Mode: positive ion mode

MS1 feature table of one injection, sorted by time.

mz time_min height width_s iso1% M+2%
616.581 15.79 3.2e1 4 - -
595.611 15.79 2.7e1 3 - -
357.259 15.79 2.6e1 12 - -
677.677 15.79 1.3e1 4 - -
684.646 15.79 1.2e1 6 - -
147.939 15.79 1.0e1 6 - -
159.964 15.79 7.1e0 5 - -
538.538 15.80 4.8e1 6 - -
115.966 15.80 3.2e1 14 - -
648.640 15.80 2.9e1 11 - -
662.660 15.80 2.7e1 7 - -
618.429 15.80 1.2e1 4 - -
128.954 15.80 8.1e0 9 - -
588.550 15.80 3.7e1 7 - -
634.628 15.80 3.6e1 3 - -
555.572 15.80 2.6e1 8 - -
142.993 15.80 2.6e1 6 - -
549.518 15.80 1.8e1 5 - -
137.962 15.80 1.5e1 5 - -
273.171 15.80 1.0e1 3 - -
663.647 15.81 1.5e1 7 - -
102.127 15.81 1.5e1 6 - -
661.628 15.81 1.1e1 5 - -
620.605 15.82 4.6e1 4 - -
616.571 15.82 4.1e1 7 - -
546.507 15.82 2.5e1 7 - -
284.914 15.82 2.4e1 6 - -
656.608 15.82 2.1e1 4 - -
649.653 15.82 1.9e1 3 - -
673.648 15.82 1.1e1 11 - -
496.476 15.83 3.2e1 6 - -
614.550 15.83 3.2e1 4 - -
637.645 15.83 2.4e1 6 - -
380.329 15.83 1.6e1 4 - -
647.644 15.83 1.4e1 3 - -
498.114 15.83 8.1e0 6 - -
550.527 15.84 4.7e1 5 - -
146.985 15.84 3.6e1 10 - -
646.615 15.84 3.2e1 8 - -
112.088 15.84 1.8e1 14 - -
